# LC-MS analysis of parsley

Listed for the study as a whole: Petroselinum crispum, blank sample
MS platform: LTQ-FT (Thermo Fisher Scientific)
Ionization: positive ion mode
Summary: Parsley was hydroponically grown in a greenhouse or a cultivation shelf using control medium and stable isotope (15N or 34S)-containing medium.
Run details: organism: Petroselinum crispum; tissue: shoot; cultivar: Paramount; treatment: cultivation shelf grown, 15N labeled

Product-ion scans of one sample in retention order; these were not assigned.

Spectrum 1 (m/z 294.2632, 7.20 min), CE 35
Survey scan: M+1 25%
|Product m/z|RelativeIntensity|
|-----|-----|
|277.2223|3|
|275.9952|5|
|252.9655|8|
|249.0303|100|
|172.9126|2|

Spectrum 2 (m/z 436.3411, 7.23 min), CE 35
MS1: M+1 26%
|Product m/z|RelativeIntensity|
|-----|-----|
|418.0659|2|
|391.1685|100|
|279.1186|2|

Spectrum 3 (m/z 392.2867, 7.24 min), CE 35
|Product m/z|RelativeIntensity|
|-----|-----|
|374.2142|10|
|373.1131|7|
|345.7798|11|
|335.9443|9|
|304.3047|7|
|280.0768|7|
|279.1434|8|
|166.8392|19|
|149.8732|53|
|148.9527|100|

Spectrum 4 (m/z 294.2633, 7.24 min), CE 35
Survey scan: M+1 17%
|Product m/z|RelativeIntensity|
|-----|-----|
|276.0228|5|
|271.8257|4|
|271.0098|3|
|253.8241|6|
|252.8269|7|
|249.1760|100|

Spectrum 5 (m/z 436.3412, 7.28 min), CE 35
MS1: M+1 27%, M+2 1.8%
|Product m/z|RelativeIntensity|
|-----|-----|
|420.5129|4|
|419.0916|2|
|409.4751|4|
|392.1235|100|
|391.0665|8|
|324.9808|2|

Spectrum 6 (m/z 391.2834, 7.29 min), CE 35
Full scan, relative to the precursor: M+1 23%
|Product m/z|RelativeIntensity|
|-----|-----|
|382.8631|6|
|375.0052|12|
|373.7627|13|
|357.0386|10|
|356.3870|5|
|346.1065|6|
|303.2210|6|
|278.9008|28|
|274.3253|6|
|167.0095|18|
|149.9869|70|
|149.0042|100|

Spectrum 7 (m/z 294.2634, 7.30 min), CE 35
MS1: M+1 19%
|Product m/z|RelativeIntensity|
|-----|-----|
|275.9985|2|
|253.9690|4|
|253.0598|12|
|249.0634|100|
|172.9521|5|

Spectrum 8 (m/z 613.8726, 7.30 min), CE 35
|Product m/z|RelativeIntensity|
|-----|-----|
|567.7639|100|
|359.3723|91|

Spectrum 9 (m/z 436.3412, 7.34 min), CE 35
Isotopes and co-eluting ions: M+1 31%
|Product m/z|RelativeIntensity|
|-----|-----|
|419.4610|4|
|410.7148|2|
|395.8129|3|
|392.1117|100|
|391.0129|14|
|340.0212|3|
|309.2141|4|
|148.9898|3|

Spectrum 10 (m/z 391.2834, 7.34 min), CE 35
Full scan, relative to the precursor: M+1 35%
|Product m/z|RelativeIntensity|
|-----|-----|
|374.0199|10|
|350.6653|24|
|347.8426|15|
|346.1605|30|
|314.3157|6|
|302.8564|6|
|280.1454|38|
|261.2805|8|
|168.0715|6|
|167.0141|15|
|149.9358|49|
|149.0576|100|

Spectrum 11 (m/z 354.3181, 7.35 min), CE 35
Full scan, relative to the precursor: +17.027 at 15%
|Product m/z|RelativeIntensity|
|-----|-----|
|341.4046|2|
|335.9748|4|
|333.6573|2|
|330.9858|51|
|313.2496|100|
|309.1798|2|
|295.0399|4|
|284.0496|2|
|264.2610|2|

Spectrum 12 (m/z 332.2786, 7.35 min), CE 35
|Product m/z|RelativeIntensity|
|-----|-----|
|313.8767|100|
|311.0894|5|
|299.9869|5|
|296.0801|6|
|290.9862|29|
|262.2018|5|
|256.2093|7|
|254.3165|6|
|190.1945|10|
|122.9145|8|

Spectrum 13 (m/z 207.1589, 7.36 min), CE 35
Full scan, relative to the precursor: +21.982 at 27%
|Product m/z|RelativeIntensity|
|-----|-----|
|189.0974|29|
|179.1534|2|
|165.9883|8|
|161.0356|4|
|151.0136|100|
|145.1216|18|
|133.0079|45|
|123.0288|4|
|106.9239|2|
|88.9611|17|

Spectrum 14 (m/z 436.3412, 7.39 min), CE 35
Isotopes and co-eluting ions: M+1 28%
|Product m/z|RelativeIntensity|
|-----|-----|
|419.2265|12|
|392.0250|100|
|391.0066|16|
|318.9554|4|
|283.2881|5|
|278.8910|2|
|249.2468|3|

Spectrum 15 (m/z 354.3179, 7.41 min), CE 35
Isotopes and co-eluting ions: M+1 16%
|Product m/z|RelativeIntensity|
|-----|-----|
|333.9737|11|
|331.1445|39|
|313.2254|100|
|310.0298|3|
|128.8776|7|

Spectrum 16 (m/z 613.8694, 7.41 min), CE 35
|Product m/z|RelativeIntensity|
|-----|-----|
|521.8215|59|
|355.0491|100|
|307.5977|54|
|259.4630|50|

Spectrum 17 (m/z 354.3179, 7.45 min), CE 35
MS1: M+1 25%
|Product m/z|RelativeIntensity|
|-----|-----|
|336.1229|4|
|335.2547|2|
|333.3311|2|
|331.0885|54|
|313.2200|100|
|309.1743|3|
|297.7823|3|
|295.3242|8|
|272.1372|3|
|129.0300|3|
|111.1180|2|

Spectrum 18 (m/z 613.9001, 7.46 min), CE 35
|Product m/z|RelativeIntensity|
|-----|-----|
|478.4493|57|
|454.3724|100|

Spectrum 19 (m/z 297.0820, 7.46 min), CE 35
|Product m/z|RelativeIntensity|
|-----|-----|
|281.1591|100|
|279.2189|17|
|255.8712|5|
|252.2810|4|
|251.2603|3|
|238.8662|2|
|215.0191|4|

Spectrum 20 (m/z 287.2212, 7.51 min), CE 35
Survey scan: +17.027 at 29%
|Product m/z|RelativeIntensity|
|-----|-----|
|269.8697|15|
|269.0017|47|
|266.8991|6|
|259.1860|10|
|251.2341|4|
|242.9450|5|
|224.9753|14|
|212.8926|7|
|203.0044|100|
|199.1728|15|
|188.9403|5|
|173.0016|5|
|163.0212|7|
|125.0092|5|

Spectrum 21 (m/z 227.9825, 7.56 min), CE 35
|Product m/z|RelativeIntensity|
|-----|-----|
|210.2189|2|
|209.1923|3|
|199.2328|2|
|186.9177|100|

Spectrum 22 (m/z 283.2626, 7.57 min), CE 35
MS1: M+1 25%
|Product m/z|RelativeIntensity|
|-----|-----|
|275.1878|5|
|268.0174|9|
|267.2336|15|
|265.2043|100|
|255.0068|4|
|247.2547|44|
|241.9543|11|
|241.2703|7|
|240.2490|4|
|239.1892|6|
|238.2160|4|
|227.1323|5|
|225.0900|10|
|221.0088|7|
|208.9619|2|
|191.2146|6|
|176.9994|34|
|164.9897|15|
|154.1230|3|
|151.1450|7|
|148.9656|3|
|137.1122|5|
|135.1089|15|
|132.9206|21|
|120.9074|5|
|110.9461|10|
|95.0110|11|
|89.0671|8|

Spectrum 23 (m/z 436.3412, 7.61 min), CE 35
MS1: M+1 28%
|Product m/z|RelativeIntensity|
|-----|-----|
|391.2365|100|

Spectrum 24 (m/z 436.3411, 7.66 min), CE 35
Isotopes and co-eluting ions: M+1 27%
|Product m/z|RelativeIntensity|
|-----|-----|
|391.0400|100|

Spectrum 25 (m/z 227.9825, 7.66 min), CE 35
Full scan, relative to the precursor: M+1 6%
|Product m/z|RelativeIntensity|
|-----|-----|
|209.1035|4|
|186.9242|100|

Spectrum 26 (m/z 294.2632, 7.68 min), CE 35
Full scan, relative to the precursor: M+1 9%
|Product m/z|RelativeIntensity|
|-----|-----|
|284.9585|2|
|276.2432|3|
|252.9264|10|
|249.1060|100|

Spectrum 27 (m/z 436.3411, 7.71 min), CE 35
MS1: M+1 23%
|Product m/z|RelativeIntensity|
|-----|-----|
|391.1481|100|
|149.0478|2|

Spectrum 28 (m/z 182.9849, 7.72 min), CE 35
|Product m/z|RelativeIntensity|
|-----|-----|
|165.0164|100|
|155.0252|15|
|146.9934|45|
|139.0127|12|
|136.9749|4|
|129.0082|12|
|122.9603|8|
|104.9539|16|
|68.8932|4|

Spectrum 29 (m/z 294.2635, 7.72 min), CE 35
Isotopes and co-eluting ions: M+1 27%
|Product m/z|RelativeIntensity|
|-----|-----|
|288.2097|3|
|276.0185|8|
|252.9536|14|
|249.1262|100|

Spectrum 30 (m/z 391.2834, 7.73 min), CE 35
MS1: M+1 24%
|Product m/z|RelativeIntensity|
|-----|-----|
|347.1452|6|
|302.8260|14|
|279.8035|16|
|279.0193|15|
|261.7143|10|
|166.9519|23|
|165.0889|6|
|149.8100|45|
|148.9361|100|
